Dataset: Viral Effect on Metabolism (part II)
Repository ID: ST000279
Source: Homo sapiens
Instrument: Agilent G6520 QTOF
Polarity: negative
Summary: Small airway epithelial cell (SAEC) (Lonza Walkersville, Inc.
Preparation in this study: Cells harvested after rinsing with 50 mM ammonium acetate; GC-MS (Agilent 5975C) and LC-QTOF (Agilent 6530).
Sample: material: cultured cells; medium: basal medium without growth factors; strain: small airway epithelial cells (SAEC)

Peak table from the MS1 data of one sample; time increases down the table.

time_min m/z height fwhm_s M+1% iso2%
14.71 261.121 1.3e3 11 - -
14.72 160.008 2.2e3 12 - -
14.72 210.087 1.6e3 13 - -
14.72 717.062 1.5e3 10 - -
14.72 368.014 1.5e3 17 - -
14.72 197.054 1.3e3 13 - -
14.72 167.045 1.3e3 14 - -
14.74 288.066 2.9e3 15 - -
14.74 695.078 2.8e3 11 31 27
14.74 679.104 2.7e3 12 33 17
14.74 260.088 2.0e3 14 - -
14.74 367.022 1.3e3 9 - -
14.74 711.051 1.1e3 9 - -
14.76 254.076 3.3e3 13 - -
14.76 145.060 1.3e3 15 - -
14.76 538.957 1.2e3 17 - -
14.76 155.081 1.1e3 14 - -
14.77 381.986 2.1e3 17 - -
14.77 674.099 1.3e3 10 - -
14.77 430.976 1.2e3 14 - -
14.77 179.046 1.2e3 8 - -
14.77 304.055 1.2e3 15 - -
14.77 388.981 1.1e3 16 - -
14.77 490.291 1.1e3 10 - -
14.79 171.138 1.5e3 18 - -
14.81 228.097 3.2e3 13 - -
14.81 331.058 1.1e3 5 - -
14.81 605.996 1.1e3 10 - -
14.81 418.250 1.1e3 4 - -
14.82 435.281 2.6e3 11 - -
14.82 280.983 1.8e3 17 - -
14.82 330.983 1.7e3 12 - -
14.82 488.276 1.6e3 12 - -
14.82 258.921 1.6e3 46 - -
14.82 180.994 1.2e3 25 - -
14.82 474.273 1.1e3 11 - -
14.84 488.961 1.6e3 16 - -
14.84 511.276 1.2e3 9 - -
14.84 516.293 1.2e3 31 - -
14.86 180.990 1.6e3 12 - -
14.86 130.994 1.3e3 49 - -
14.86 156.953 1.1e3 8 - -
14.86 446.257 1.1e3 23 - -
14.87 209.068 1.8e3 10 - -
14.87 388.133 1.3e3 56 - -
14.87 261.126 1.1e3 7 - -
14.87 908.055 1.1e3 42 - -
14.89 136.937 3.0e3 80 - -
14.89 232.924 2.9e3 80 - -
14.89 475.299 1.9e3 6 - -
14.89 297.200 1.1e3 8 - -
14.91 155.947 1.2e3 100 - -
14.97 136.946 2.9e3 6 - -
14.97 599.403 1.7e3 5 - -
14.97 380.996 1.5e3 5 - -
14.97 503.299 1.3e3 5 - -
14.99 390.274 3.5e3 5 - -
14.99 489.309 2.7e3 5 45 -
14.99 476.355 2.3e3 5 - -
14.99 291.116 2.0e3 5 - -
14.99 475.320 1.9e3 5 - -
14.99 339.050 1.5e3 5 - -
14.99 271.097 1.3e3 4 - -
14.99 608.409 1.3e3 4 - -
14.99 414.273 1.3e3 4 - -
14.99 133.005 1.3e3 6 - -
14.99 404.249 1.2e3 5 - -
15.01 232.937 2.9e3 5 - -
15.01 59.019 2.7e3 7 - -
15.01 141.024 2.2e3 4 - -
15.01 220.899 2.0e3 5 - -
15.01 209.082 1.8e3 5 - -
15.01 365.242 1.6e3 8 - -
15.01 156.957 1.5e3 8 - -
15.01 624.431 1.3e3 5 - -
15.01 265.161 1.2e3 5 - -
15.01 134.982 1.2e3 6 - -
15.02 280.999 1.7e3 5 - -
15.02 470.278 1.7e3 5 - -
15.02 61.994 1.5e3 6 - -
15.02 347.228 1.2e3 4 - -
15.02 495.293 1.1e3 4 - -
15.02 98.959 1.1e3 7 - -
15.07 284.267 3.4e3 109 - -
15.07 957.970 2.6e3 3 - -
15.09 487.281 3.4e3 29 - -
15.09 388.970 2.4e3 14 - -
15.09 202.059 2.3e3 5 - -
15.09 463.290 1.9e3 19 - -
15.09 347.211 1.6e3 100 - -
15.09 470.253 1.4e3 33 - -
15.09 350.040 1.4e3 21 - -
15.09 608.382 1.4e3 17 - -
15.09 262.076 1.4e3 10 - -
15.09 269.044 1.1e3 41 - -
15.11 249.026 3.5e3 19 - -
15.11 308.075 1.9e3 13 - -
15.11 432.265 1.9e3 316 - -
15.11 280.985 1.6e3 26 - -
15.11 215.035 1.3e3 9 - -
15.11 516.297 1.2e3 20 - -
15.12 205.055 1.6e3 7 - -
15.12 220.067 1.4e3 8 - -
15.12 755.458 1.1e3 16 - -
15.14 220.065 1.8e3 30 - -
15.14 475.298 1.8e3 54 - -
15.14 503.279 1.3e3 7 - -
15.14 195.035 1.2e3 16 - -
15.14 530.307 1.0e3 24 - -
15.16 489.281 2.6e3 43 - -
15.16 339.033 1.6e3 13 - -
15.17 514.300 2.6e3 32 - -
15.17 391.249 1.8e3 53 - -
15.17 205.053 1.7e3 17 - -
15.17 275.105 1.6e3 8 - -
15.17 297.202 1.3e3 45 - -
15.17 497.274 1.3e3 9 - -
15.17 469.256 1.1e3 41 - -
15.19 360.067 2.9e3 10 21 -
15.19 261.125 1.6e3 30 - -
15.19 235.181 1.4e3 45 - -
15.21 202.055 2.9e3 23 - -
15.21 461.287 2.5e3 78 - -
15.21 591.334 1.6e3 49 - -
15.21 517.280 1.4e3 20 - -
15.21 499.280 1.1e3 21 - -
15.22 255.026 2.1e3 32 - -
15.22 448.267 1.7e3 14 - -
15.22 274.054 1.6e3 28 - -
15.22 565.321 1.2e3 13 - -
15.22 495.271 1.2e3 49 - -
15.22 265.147 1.1e3 22 - -
15.22 637.343 1.1e3 20 - -
15.24 414.252 1.5e3 47 - -
15.24 471.264 1.3e3 32 - -
15.24 663.352 1.2e3 33 - -
15.26 196.995 2.6e3 31 - -
15.26 488.280 1.6e3 28 - -
15.26 417.266 1.5e3 20 - -
15.26 263.105 1.4e3 18 - -
15.26 263.041 1.4e3 24 - -
15.27 220.888 2.4e3 49 - -
15.27 174.059 2.3e3 16 - -
15.27 304.169 1.7e3 41 - -
15.27 61.989 1.5e3 30 - -
15.27 624.404 1.1e3 16 - -
15.29 174.958 2.0e3 41 - -
15.29 325.020 2.0e3 29 - -
15.29 474.278 1.5e3 46 - -
15.29 271.078 1.3e3 19 - -
15.29 497.274 1.3e3 48 - -
15.29 338.974 1.1e3 12 - -
15.29 234.049 1.0e3 14 - -
15.31 351.011 3.5e3 11 - -
15.31 232.924 3.5e3 35 - -
15.31 635.355 1.3e3 15 - -
15.31 325.178 1.2e3 9 - -
15.31 352.026 1.2e3 6 - -
15.31 288.974 1.1e3 19 - -
15.32 460.303 1.4e3 8 - -
15.32 366.988 1.2e3 14 - -
15.32 404.232 1.2e3 67 - -
15.32 192.070 1.2e3 47 - -
15.32 490.296 1.1e3 30 - -
15.34 313.051 1.9e3 15 - -
15.34 210.915 1.3e3 30 - -
15.34 445.281 1.1e3 21 - -
15.34 503.277 1.1e3 8 - -
15.36 271.024 1.8e3 12 - -
15.36 291.101 1.8e3 18 - -
15.36 365.233 1.7e3 15 - -
15.36 215.037 1.3e3 24 - -
15.36 278.153 1.1e3 51 - -
15.37 144.066 1.5e3 10 - -
15.37 334.148 1.2e3 8 - -
15.37 176.929 1.2e3 34 - -
15.39 209.069 2.4e3 61 - -
15.39 128.035 1.4e3 11 - -
15.39 351.093 1.3e3 15 - -
15.39 592.330 1.2e3 45 - -
15.41 463.284 1.7e3 19 - -
15.41 448.271 1.6e3 44 - -
15.41 517.285 1.5e3 19 - -
15.41 210.035 1.4e3 8 - -
15.41 418.249 1.4e3 18 - -
15.41 276.224 1.3e3 23 - -
15.42 130.051 1.2e3 11 - -
15.42 608.387 1.1e3 15 - -
15.44 194.940 2.6e3 48 - -
15.44 417.270 1.5e3 47 - -
15.44 325.171 1.4e3 12 - -
15.44 339.032 1.2e3 12 - -
15.44 359.198 1.1e3 54 - -
15.46 249.023 2.9e3 8 - -
15.46 365.228 1.8e3 16 - -
15.46 230.990 1.3e3 16 - -
15.46 272.149 1.3e3 16 - -
15.47 195.035 1.1e3 12 - -
15.49 307.076 1.3e3 14 - -
15.49 621.353 1.3e3 24 - -
15.51 187.097 2.4e3 13 - -
15.51 418.254 1.2e3 17 - -
15.52 130.993 3.5e3 21 - -
15.54 613.138 3.3e3 9 - -
15.54 624.405 1.1e3 27 - -
15.56 180.992 1.5e3 32 - -
15.56 281.249 1.1e3 25 - -
15.59 173.082 1.9e3 7 - -
15.59 300.048 1.5e3 11 - -
15.61 117.018 2.9e3 9 - -
15.61 154.991 2.9e3 7 - -
15.61 176.982 1.5e3 70 - -
15.61 276.222 1.4e3 24 - -
15.61 325.177 1.1e3 9 - -
15.62 152.046 2.6e3 10 - -
15.62 236.991 1.2e3 8 - -
15.64 603.348 1.2e3 46 - -
15.66 190.018 2.6e3 10 - -
15.66 212.000 1.7e3 10 - -
15.66 255.024 1.7e3 25 - -
15.67 171.138 1.7e3 145 - -
15.69 68.051 1.9e3 10 - -
15.69 271.082 1.1e3 13 - -
15.69 215.035 1.1e3 26 - -
15.71 583.350 1.5e3 44 - -
15.72 174.059 2.0e3 14 - -
15.72 463.291 1.9e3 44 46 -
15.72 154.086 1.8e3 11 - -
15.74 156.954 1.7e3 13 - -
15.74 650.036 1.5e3 10 - -
15.74 274.052 1.3e3 25 - -
15.74 261.128 1.1e3 36 - -
15.74 304.173 1.1e3 14 - -
15.76 232.925 3.1e3 28 17 -
15.76 253.071 1.5e3 17 - -
15.76 302.532 1.3e3 11 - -
15.76 280.989 1.3e3 15 - -
15.76 192.987 1.1e3 10 - -
15.77 249.021 3.0e3 13 - -
15.77 644.027 2.4e3 13 20 -
15.77 450.312 1.5e3 64 - -
15.77 418.253 1.3e3 29 - -
15.79 385.095 1.1e3 5 - -
15.81 116.072 1.5e3 62 - -
15.81 195.032 1.1e3 26 - -
15.82 193.982 1.7e3 11 - -
15.82 287.029 1.2e3 9 - -
15.84 193.984 1.8e3 7 - -
15.84 178.976 1.2e3 9 - -
15.86 264.040 2.8e3 11 - -
15.87 345.008 2.2e3 7 - -
15.87 405.033 1.9e3 9 - -
15.87 319.045 1.9e3 11 - -
15.87 234.917 1.6e3 10 - -
15.87 180.908 1.5e3 8 - -
15.87 273.021 1.5e3 11 - -
15.87 127.077 1.2e3 8 - -
15.87 531.270 1.1e3 7 - -
15.89 171.066 2.9e3 8 - -
15.89 174.953 2.9e3 25 - -
15.89 535.036 2.8e3 12 31 -
15.89 405.029 2.0e3 12 - -
15.89 366.992 1.8e3 8 - -
15.89 305.045 1.8e3 14 - -
15.89 333.040 1.6e3 8 - -
15.89 218.948 1.5e3 8 - -
15.89 145.015 1.5e3 21 - -
15.91 158.928 1.5e3 8 - -
15.91 200.954 1.5e3 14 - -
15.91 363.009 1.3e3 7 - -
15.91 609.013 1.2e3 12 - -
15.91 253.072 1.2e3 6 - -
15.91 145.020 1.2e3 12 - -
15.91 110.986 1.1e3 9 - -
15.91 307.073 1.1e3 12 - -
15.92 198.912 1.2e3 13 - -
15.94 603.002 2.2e3 14 - -
15.94 271.084 1.4e3 8 - -
15.94 330.985 1.3e3 33 - -
15.96 134.919 1.6e3 6 - -
15.97 249.020 2.5e3 16 - -
15.97 475.301 1.4e3 13 - -
15.97 270.938 1.1e3 11 - -
15.99 686.099 1.3e3 11 - -
16.01 447.062 2.7e3 11 21 -
16.01 463.039 1.2e3 11 - -
16.02 344.027 2.4e3 10 - -
16.02 957.973 1.2e3 12 - -
16.02 281.248 1.1e3 80 - -
16.02 605.997 1.0e3 72 - -
16.04 487.278 1.6e3 12 48 -
16.04 198.954 1.2e3 16 - -
16.04 263.037 1.2e3 46 - -
16.04 180.994 1.1e3 12 - -
16.06 235.179 1.3e3 29 - -
16.06 253.069 1.2e3 9 - -
16.06 263.042 1.1e3 13 - -
16.06 271.022 1.1e3 4 - -
16.07 255.027 1.6e3 38 - -
16.09 489.279 1.8e3 14 - -
16.09 133.003 1.3e3 7 - -
16.11 275.102 1.3e3 15 - -
16.11 230.988 1.3e3 19 - -
16.12 475.294 1.2e3 21 - -
16.16 345.009 2.3e3 11 - -
16.17 116.998 1.1e3 37 - -
16.19 390.018 2.9e3 11 - -
16.19 715.099 2.7e3 8 26 -
16.19 427.990 1.6e3 7 - -
16.21 428.050 1.5e3 9 - -
16.21 489.292 1.2e3 9 - -
16.22 405.997 2.1e3 11 - -
16.24 424.032 1.8e3 10 - -
16.24 450.031 1.2e3 7 - -
16.24 583.353 1.2e3 9 - -
16.26 180.991 1.1e3 19 - -
16.27 512.080 3.5e3 9 - -
16.27 550.034 1.3e3 11 - -
16.27 556.044 1.2e3 9 - -
16.31 226.993 2.4e3 16 - -
16.31 292.969 1.4e3 13 - -
16.31 490.305 1.1e3 21 - -
16.34 258.927 1.4e3 7 - -
16.34 122.133 1.4e3 16 - -
16.34 241.216 1.3e3 52 - -
16.34 375.006 1.2e3 9 - -
16.36 188.005 2.1e3 12 - -
16.37 242.968 2.3e3 14 - -
16.41 608.383 1.2e3 85 - -
16.42 209.067 1.2e3 10 - -
16.44 365.233 1.5e3 41 - -
16.46 116.072 1.2e3 98 - -
16.46 192.070 1.1e3 55 - -
16.47 489.277 1.5e3 9 - -
16.49 448.271 1.7e3 65 - -
16.49 423.275 1.4e3 61 - -
16.49 381.185 1.2e3 17 - -
16.51 247.059 3.4e3 52 - -
16.51 588.074 3.3e3 11 24 -
16.51 490.304 1.2e3 4 - -
16.51 624.407 1.1e3 52 - -
16.51 418.252 1.1e3 68 - -
16.52 477.325 1.1e3 25 - -
16.54 604.068 3.2e3 11 22 14
16.54 249.017 2.3e3 18 - -
16.54 276.222 1.4e3 44 - -
16.54 474.285 1.3e3 34 - -
16.54 419.269 1.2e3 30 - -
16.54 130.994 1.1e3 85 - -
16.56 489.284 1.5e3 13 - -
16.56 215.036 1.1e3 74 - -
16.56 271.083 1.1e3 39 - -
16.57 463.291 1.8e3 33 - -
16.57 487.275 1.1e3 21 - -
16.59 132.996 1.4e3 20 - -
16.62 155.947 1.8e3 48 - -
16.64 505.261 1.4e3 25 - -
16.64 253.219 1.1e3 11 - -
16.67 220.893 1.6e3 13 - -
16.67 196.929 1.5e3 8 - -
16.67 583.343 1.3e3 86 - -
16.69 256.894 1.4e3 23 - -
16.71 216.927 2.2e3 15 - -
16.71 291.031 2.1e3 20 - -
16.71 234.913 1.6e3 23 - -
16.71 553.250 1.2e3 21 - -
16.72 531.271 1.8e3 27 - -
16.72 176.934 1.6e3 20 - -
16.72 96.970 1.3e3 18 - -
16.74 196.926 1.5e3 25 - -
16.74 295.000 1.5e3 19 - -
16.76 118.952 2.7e3 21 - -
16.77 134.926 1.6e3 13 - -
16.77 158.944 1.5e3 16 - -
16.79 327.026 1.2e3 24 - -
16.79 419.273 1.1e3 4 - -
16.81 181.009 1.9e3 9 - -
16.81 591.331 1.3e3 7 - -
16.82 624.410 1.1e3 20 - -
16.84 305.065 2.4e3 8 24 -
16.84 339.038 1.4e3 8 - -
16.87 649.100 1.5e3 15 - -
16.87 280.984 1.2e3 43 - -
16.87 655.107 1.1e3 13 41 -
16.87 241.218 1.1e3 30 - -
16.87 474.282 1.1e3 32 - -
16.94 253.069 1.6e3 23 - -
16.96 276.221 1.7e3 47 - -
16.96 423.281 1.2e3 6 - -
16.96 419.270 1.1e3 26 - -
16.97 249.017 2.2e3 14 - -
16.99 271.019 1.2e3 13 - -
16.99 181.001 1.2e3 11 - -
17.01 450.312 1.6e3 39 - -
17.01 780.028 1.2e3 178 - -
17.02 220.065 1.2e3 85 - -
17.06 247.055 3.2e3 7 - -
17.07 400.005 1.6e3 12 - -
17.09 489.279 1.9e3 32 - -
17.11 477.330 1.2e3 15 - -
